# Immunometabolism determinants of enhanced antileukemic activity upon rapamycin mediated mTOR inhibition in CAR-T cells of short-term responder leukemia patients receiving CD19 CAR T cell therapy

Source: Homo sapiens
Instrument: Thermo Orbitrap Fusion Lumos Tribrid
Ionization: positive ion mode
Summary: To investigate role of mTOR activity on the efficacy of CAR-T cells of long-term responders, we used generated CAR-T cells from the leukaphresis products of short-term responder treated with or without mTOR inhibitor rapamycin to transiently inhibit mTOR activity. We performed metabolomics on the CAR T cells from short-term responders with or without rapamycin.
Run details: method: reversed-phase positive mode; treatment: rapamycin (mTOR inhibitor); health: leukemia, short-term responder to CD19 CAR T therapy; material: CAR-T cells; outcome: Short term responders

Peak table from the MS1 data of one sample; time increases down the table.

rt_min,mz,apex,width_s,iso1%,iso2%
3.11,138.0428,3.1e5,7,-,-
3.12,123.0804,4.6e5,8,-,-
3.13,125.9862,9.9e5,46,-,-
3.13,307.0441,2.8e5,8,-,-
3.14,128.0192,5.9e5,4,-,-
3.16,276.1441,3.1e5,29,17,-
3.17,126.1365,3.8e5,4,-,-
3.19,137.1325,5.7e5,5,-,-
3.19,118.9426,5.4e5,12,-,-
3.22,128.9507,9.4e5,5,-,-
3.22,118.9426,7.8e5,4,-,-
3.22,139.9876,2.8e5,121,-,-
3.25,102.9702,2.9e5,4,-,-
3.27,128.0192,6.5e5,19,-,-
3.27,137.9869,5.3e5,7,-,-
3.29,118.9426,5.7e5,7,-,-
3.30,236.9388,7.9e5,173,-,-
3.31,138.9860,5.1e5,7,-,-
3.32,130.9664,7.0e5,2,-,-
3.32,102.9702,3.1e5,7,-,-
3.35,140.9821,4.0e5,7,-,-
3.36,110.0087,4.3e5,12,-,-
3.37,130.9664,6.1e5,4,-,-
3.38,123.0804,5.2e5,31,-,-
3.38,126.1364,3.5e5,2,-,-
3.41,128.9508,1.0e6,33,-,-
3.43,118.9426,5.8e5,4,-,-
3.45,139.9633,3.2e5,7,-,-
3.47,137.9869,5.3e5,4,-,-
3.47,126.1364,3.4e5,5,-,-
3.48,130.9664,6.5e5,3,-,-
3.48,137.1325,5.4e5,9,-,-
3.52,107.9504,3.1e5,9,-,-
3.53,130.9664,6.6e5,6,-,-
3.55,118.9426,7.1e5,9,-,-
3.58,102.9702,3.3e5,3,-,-
3.59,140.9821,4.2e5,15,-,-
3.63,135.9454,1.1e6,34,-,-
3.64,128.0192,6.3e5,11,-,-
3.66,140.9820,4.1e5,5,-,-
3.67,118.9426,7.3e5,7,-,-
3.69,128.0192,6.6e5,17,-,-
3.70,130.9664,6.7e5,7,-,-
3.70,137.1325,5.6e5,10,-,-
3.70,137.9869,5.5e5,14,-,-
3.70,107.9504,2.9e5,4,-,-
3.70,130.0079,2.8e5,14,-,-
3.71,125.9862,9.8e5,22,-,-
3.71,138.9860,5.5e5,74,-,-
3.71,114.9713,4.3e5,201,-,-
3.72,140.9820,4.0e5,4,-,-
3.72,102.9702,3.5e5,10,-,-
3.74,118.9426,8.0e5,5,-,-
3.75,110.0087,4.4e5,38,-,-
3.76,137.9868,5.5e5,3,-,-
3.78,118.0862,1.5e6,95,-,-
3.78,140.9821,4.1e5,17,-,-
3.80,126.1365,3.1e5,89,-,-
3.81,128.9507,9.2e5,9,-,-
3.84,141.0910,3.2e5,82,-,-
3.86,118.9426,9.0e5,5,-,-
3.89,137.9869,5.1e5,7,-,-
3.89,123.0804,4.7e5,4,-,-
3.90,118.9426,8.3e5,2,-,-
3.90,107.9504,3.1e5,9,-,-
3.94,118.9426,1.0e6,2,-,-
3.95,137.9869,5.5e5,8,-,-
3.97,137.1325,5.9e5,20,-,-
4.01,128.0192,6.4e5,9,-,-
4.02,113.0597,3.4e5,6,-,-
4.05,113.0597,3.6e5,47,-,-
4.06,163.9403,1.1e6,64,4,-
4.06,140.9821,4.0e5,9,10,-
4.07,113.9637,1.8e6,4,-,-
4.07,137.9869,4.7e5,5,-,-
4.07,107.9504,3.4e5,12,-,-
4.08,102.9702,4.6e5,19,-,-
4.12,125.9862,9.6e5,10,4,-
4.12,128.0192,5.9e5,3,-,-
4.15,137.1325,5.4e5,3,-,-
4.16,123.0804,4.8e5,52,-,-
4.17,128.9507,9.3e5,32,-,-
4.17,102.9702,4.5e5,5,-,-
4.18,113.9637,1.8e6,10,-,-
4.18,128.0192,5.7e5,7,-,-
4.18,137.9868,5.0e5,5,-,-
4.18,107.9504,3.6e5,5,-,-
4.19,137.1325,6.0e5,4,-,-
4.21,102.9702,4.4e5,3,-,-
4.25,130.9664,6.1e5,75,-,-
4.25,137.9869,5.1e5,6,-,-
4.25,107.9504,3.9e5,5,-,-
4.26,128.0192,6.0e5,3,-,-
4.28,113.9639,1.6e6,4,-,-
4.28,130.0079,2.9e5,85,-,-
4.31,126.9505,3.4e5,37,-,-
4.32,107.9504,3.8e5,4,-,-
4.34,137.9869,4.6e5,12,-,-
4.35,125.9862,1.0e6,17,-,-
4.35,102.9703,5.7e5,9,-,-
4.36,128.0192,6.1e5,4,-,-
4.36,143.9968,3.2e5,314,-,-
4.37,140.9821,3.6e5,15,-,-
4.42,137.1325,6.0e5,12,-,-
4.42,102.9702,5.3e5,5,-,-
4.42,126.9505,2.9e5,3,-,-
4.44,107.9504,4.0e5,6,-,-
4.49,128.0192,5.7e5,2,-,-
4.49,107.9504,4.6e5,2,-,-
4.51,140.9821,3.2e5,10,-,-
4.55,107.9504,5.1e5,5,-,-
4.56,128.0192,5.6e5,6,-,-
4.60,125.9862,9.0e5,4,-,-
4.61,128.9507,7.4e5,41,-,-
4.61,107.9504,4.9e5,7,-,-
4.65,163.9403,1.7e6,37,-,-
4.65,138.9860,4.1e5,14,-,-
4.66,137.9869,4.9e5,37,-,-
4.66,110.0087,3.6e5,26,-,-
4.68,128.0192,5.2e5,7,-,-
4.72,137.1324,6.0e5,4,-,-
4.74,102.9703,6.4e5,18,-,-
4.75,140.9821,3.2e5,10,-,-
4.79,125.9862,9.5e5,23,-,-
4.79,102.9702,6.5e5,2,-,-
4.83,137.1325,6.3e5,5,-,-
4.85,140.9821,2.8e5,6,-,-
4.86,128.0192,5.5e5,11,-,-
4.86,107.9504,4.6e5,10,-,-
4.87,137.1324,6.2e5,4,-,-
4.87,123.0804,4.8e5,11,-,-
4.93,113.9637,1.5e6,15,-,-
4.93,102.9702,6.7e5,11,-,-
4.94,140.9820,3.1e5,9,19,-
4.95,110.0087,3.2e5,4,-,-
4.99,128.0192,4.8e5,4,-,-
5.00,102.9702,6.7e5,5,-,-
5.02,115.9700,2.9e5,12,-,-
5.03,113.9637,1.4e6,12,-,-
5.03,125.9862,8.3e5,5,-,-
5.04,118.9426,1.8e6,59,-,-
5.04,194.9435,3.8e5,92,-,-
5.07,164.9481,3.4e5,68,-,-
5.08,102.9703,5.9e5,17,-,-
5.10,104.0575,1.1e6,3,-,-
5.12,168.0862,6.0e5,4,-,-
5.12,227.2191,2.8e5,67,-,-
5.15,125.9862,8.3e5,12,-,-
5.15,128.9507,6.7e5,18,-,-
5.16,168.0861,1.1e6,2,-,-
5.17,118.9427,1.7e6,7,-,-
5.17,108.0524,1.0e6,3,-,-
5.17,137.1325,6.9e5,19,-,-
5.17,375.0953,5.4e5,69,-,-
5.20,122.0680,6.1e5,4,-,-
5.22,167.1029,1.1e6,7,-,-
5.22,251.0420,4.7e5,13,-,-
5.22,137.0790,4.1e5,9,-,-
5.22,205.0456,4.0e5,10,-,-
5.24,120.0764,1.2e6,9,-,-
5.24,119.0686,1.2e6,10,-,-
5.24,183.0848,4.8e5,11,-,-
5.24,169.4340,3.6e5,11,-,-
5.24,167.3872,3.2e5,6,-,-
5.24,268.9784,3.0e5,182,-,-
5.24,186.9811,2.9e5,180,-,-
5.25,108.0525,1.7e6,8,-,-
5.25,122.0810,1.4e6,9,-,-
5.25,122.0679,8.9e5,3,-,-
5.25,211.0535,8.6e5,9,-,-
5.25,373.0806,8.1e5,261,-,-
5.25,149.0791,4.6e5,10,-,-
5.25,140.9820,4.4e5,23,-,-
5.25,166.7932,4.3e5,9,-,-
5.25,285.0098,4.0e5,12,-,-
5.25,164.7934,3.6e5,8,-,-
5.25,265.0381,3.3e5,14,-,-
5.25,395.0992,2.9e5,8,-,-
5.26,552.1656,6.8e5,8,56,-
5.26,267.0145,6.5e5,12,-,-
5.26,387.0910,4.8e5,8,-,-
5.26,355.1538,4.7e5,7,-,-
5.26,543.1708,4.4e5,8,-,-
5.26,574.1472,4.4e5,7,-,-
5.26,136.0215,3.3e5,20,-,-
5.27,537.2009,6.2e5,7,-,-
5.27,211.0795,6.0e5,9,-,-
5.27,432.0891,3.8e5,9,-,-
5.27,165.0744,3.0e5,6,-,-
5.28,167.0759,1.0e6,10,-,-
5.28,122.0680,7.2e5,5,-,-
5.28,151.0965,3.1e5,273,-,-
5.29,135.9453,1.9e6,2,-,-
5.29,143.9590,4.1e5,11,-,-
5.29,121.0745,3.1e5,5,-,-
5.30,121.0761,4.5e5,4,-,-
5.30,139.1118,2.8e5,287,-,-
5.31,170.9730,2.8e5,5,-,-
5.32,149.6161,3.8e5,2,-,-
5.32,178.2875,2.8e5,2,-,-
5.34,125.9862,8.0e5,8,-,-
5.36,389.1116,6.8e5,437,-,-
5.37,113.9637,1.4e6,10,-,-
5.38,118.0863,1.0e6,12,-,-
5.38,102.9702,6.4e5,4,-,-
5.38,128.0192,5.1e5,13,-,-
5.39,299.0619,1.2e6,313,-,-
5.39,153.1274,1.2e6,273,-,-
5.39,245.2296,8.9e5,238,-,-
5.39,137.1325,7.7e5,8,-,-
5.42,137.9868,4.2e5,31,-,-
5.42,110.0087,3.2e5,5,-,-
5.45,102.9702,6.8e5,4,-,-
5.45,107.9504,5.1e5,22,-,-
5.47,115.9700,2.7e5,6,-,-
5.50,113.9637,1.6e6,12,4,-
5.50,118.0862,1.6e6,25,-,-
5.50,107.9504,5.2e5,11,-,-
5.50,128.0192,4.8e5,3,-,-
5.50,138.9860,4.3e5,47,-,-
5.50,140.9820,2.9e5,4,-,-
5.51,102.9702,7.2e5,6,-,-
5.51,126.9505,4.3e5,31,-,-
5.51,110.0087,3.4e5,6,-,-
5.54,125.9862,8.7e5,13,-,-
5.54,128.0192,4.5e5,4,-,-
5.54,139.0754,3.2e5,154,-,-
5.59,143.9590,3.5e5,20,-,-
5.63,113.9637,1.5e6,7,-,-
5.63,137.1325,6.8e5,12,-,-
5.63,128.0192,4.8e5,10,-,-
5.63,161.9696,3.1e5,178,-,-
5.65,140.9820,2.9e5,6,-,-
5.66,115.9700,2.8e5,11,-,-
5.68,107.9504,4.8e5,2,-,-
5.69,137.9869,4.7e5,43,-,-
5.69,110.0087,3.0e5,17,-,-
5.72,140.9820,3.4e5,4,19,-
5.74,125.9862,8.7e5,22,4,-
5.74,107.9504,5.3e5,7,-,-
5.75,102.9703,7.4e5,13,-,-
5.76,137.1324,7.2e5,3,-,-
5.79,140.9820,2.8e5,4,-,-
5.80,137.1324,6.2e5,3,-,-
5.81,146.9375,3.9e5,39,-,-
5.81,115.9700,3.0e5,5,-,-
5.85,137.1325,6.1e5,7,-,-
5.85,123.0804,4.3e5,5,-,-
5.86,128.0192,4.8e5,15,-,-
5.86,143.9590,3.5e5,14,-,-
5.87,118.0862,1.5e6,34,-,-
5.92,113.9637,1.4e6,4,-,-
5.92,102.9702,8.0e5,17,-,-
5.97,123.0804,4.5e5,5,-,-
5.97,140.9821,3.3e5,11,-,-
5.98,137.1324,5.9e5,4,-,-
5.98,126.9505,4.4e5,12,-,-
6.04,115.9700,3.0e5,21,-,-
6.05,126.9505,4.5e5,6,-,-
6.06,137.1325,6.7e5,6,-,-
6.06,110.0087,3.2e5,8,-,-
6.09,329.1424,2.7e5,11,-,-
6.13,126.9505,4.0e5,5,-,-
6.14,123.0804,4.5e5,12,12,-
6.14,227.2191,3.3e5,154,-,-
6.18,102.9702,7.7e5,9,-,-
6.18,138.9860,4.2e5,47,-,-
6.19,125.9862,9.0e5,24,-,-
6.19,137.1325,6.4e5,15,-,-
6.19,143.9590,3.4e5,14,-,-
6.24,123.0804,4.6e5,11,-,-
6.30,143.9589,3.0e5,3,-,-
6.30,115.9700,3.0e5,5,-,-
6.31,113.9637,1.4e6,14,-,-
6.31,121.0841,2.8e5,38,-,-
6.32,107.9504,5.6e5,8,-,-
6.35,153.1274,1.2e6,70,-,-
6.35,126.9505,4.7e5,15,-,-
6.37,102.9703,8.3e5,8,-,-
6.38,143.9590,3.4e5,11,-,-
6.39,137.1325,6.7e5,10,-,-
6.39,140.9821,3.3e5,17,-,-
6.39,115.9700,3.3e5,7,-,-
6.40,110.0087,3.0e5,16,-,-
6.41,136.9532,6.2e5,76,-,-
6.43,128.0192,4.7e5,3,-,-
6.43,140.9820,2.9e5,4,-,-
6.45,358.0675,3.8e5,235,-,-
6.46,102.9703,8.1e5,5,-,-
6.47,118.0862,1.4e6,4,-,-
6.47,113.9637,1.3e6,11,-,-
6.48,137.9869,4.3e5,66,-,-
6.48,128.0192,4.2e5,3,-,-
6.51,107.9504,5.4e5,6,-,-
6.53,115.9700,3.2e5,20,-,-
6.54,113.9637,1.3e6,2,-,-
6.54,137.1324,5.8e5,3,-,-
6.54,140.9821,3.3e5,9,-,-
6.55,128.0192,4.6e5,6,-,-
6.58,113.9637,1.2e6,10,-,-
6.59,118.0862,1.4e6,10,-,-
6.59,136.9532,5.3e5,5,-,-
6.60,137.1324,6.3e5,2,-,-
6.61,107.9504,5.4e5,7,-,-
6.61,128.0192,4.2e5,3,-,-
6.62,125.9862,7.5e5,3,-,-
6.63,102.9702,7.6e5,6,-,-
6.63,137.1325,6.5e5,9,-,-
6.67,143.9590,3.5e5,12,-,-
6.68,140.9821,2.9e5,5,-,-
6.70,357.0671,1.6e6,281,-,-
6.71,118.0862,1.3e6,11,-,-
6.71,107.9504,5.5e5,4,-,-
6.75,113.9637,1.3e6,4,-,-
6.77,126.9505,4.0e5,3,-,-
6.78,143.9590,3.5e5,13,-,-
6.79,113.9637,1.2e6,7,-,-
6.79,136.9532,6.2e5,19,-,-
6.79,107.9504,5.9e5,4,-,-
6.81,137.1324,6.7e5,6,-,-
6.81,123.0804,4.3e5,31,-,-
6.81,138.9860,4.0e5,23,-,-
6.83,140.9821,3.0e5,7,17,-
6.86,107.9504,5.1e5,4,-,-
6.87,113.9639,1.1e6,5,-,-
6.88,137.1324,6.0e5,5,-,-
6.88,126.9505,4.7e5,15,-,-
6.90,107.9504,5.6e5,4,-,-
6.90,194.9435,4.7e5,161,-,-
6.94,125.9862,8.3e5,29,-,-
6.94,115.9700,3.4e5,22,-,-
6.95,164.9481,4.0e5,157,-,-
6.97,149.0449,3.7e5,438,-,-
6.99,107.9504,5.4e5,5,-,-
6.99,145.9297,2.7e5,159,-,-
7.01,140.9821,2.9e5,11,-,-
7.04,113.9637,1.4e6,4,3,-
7.04,136.9532,6.7e5,26,-,-
7.07,118.0862,1.5e6,14,-,-
7.07,126.9505,4.7e5,5,-,-
7.07,123.0804,4.7e5,9,-,-
7.07,140.9820,2.9e5,5,18,-
7.08,117.9347,3.2e5,164,10,-
7.09,113.9637,1.2e6,7,-,-
7.09,213.9227,7.5e5,160,-,-
7.09,143.9590,3.5e5,14,-,-
7.10,224.0634,6.6e5,220,-,-
7.13,137.1325,6.9e5,12,-,-
7.13,371.1231,2.7e5,35,-,-
7.14,118.0862,1.5e6,7,-,-
7.16,115.9700,2.9e5,3,-,-
7.17,374.0986,1.8e6,273,-,-
7.17,137.1324,6.3e5,4,-,-
7.18,123.0804,4.4e5,8,12,-
7.18,126.9505,4.1e5,4,-,-
7.20,204.9279,3.7e5,182,-,-
7.24,113.9637,1.3e6,6,-,-
7.24,125.9862,7.9e5,18,-,-
7.24,181.9509,3.0e5,151,-,-
7.25,126.9505,5.2e5,15,-,-
7.27,117.9661,2.7e5,162,-,-
7.28,298.0828,5.0e5,172,-,-
7.29,118.0862,1.4e6,8,-,-
7.29,137.1325,6.8e5,6,-,-
7.29,299.0795,3.3e5,176,-,-
7.33,113.9637,1.1e6,5,4,27
7.33,128.0192,4.5e5,6,-,-
7.33,123.0804,4.4e5,17,-,-
7.34,102.9702,7.8e5,3,-,-
7.35,118.0862,1.4e6,3,-,-
7.35,351.1243,3.2e5,31,-,-
7.35,118.9630,2.8e5,169,-,-
7.37,281.0509,5.9e5,170,-,-
7.38,371.1291,3.0e5,161,-,-
7.38,101.0961,3.0e5,125,-,-
7.40,128.0192,4.4e5,7,-,-
7.40,129.1274,2.7e5,225,-,-
7.41,153.1274,1.3e6,55,-,-
7.41,293.1216,2.8e5,32,-,-
7.42,137.1325,7.0e5,10,-,-
7.42,375.0953,5.2e5,170,-,-
7.43,146.9375,4.1e5,119,-,-
7.44,331.1477,2.8e5,32,-,-
7.45,102.9703,8.1e5,7,-,-
7.45,107.9504,5.2e5,6,-,-
7.46,136.9532,5.7e5,33,-,-
7.47,126.9505,4.7e5,12,-,-
7.47,140.9820,2.7e5,6,19,-
7.48,102.9702,8.6e5,7,-,-
7.48,153.9559,3.9e5,222,-,-
7.48,143.9590,3.4e5,38,-,-
7.49,330.1458,1.9e6,32,-,-
7.57,125.9862,7.9e5,6,-,-
7.57,107.9504,5.1e5,8,-,-
7.58,225.0607,5.2e5,219,-,-
7.58,140.9820,2.9e5,5,15,-
7.59,144.9611,1.0e6,224,-,-
7.59,225.0431,5.3e5,238,-,-
7.59,115.9700,3.1e5,14,-,-
7.67,137.1325,7.2e5,5,-,-
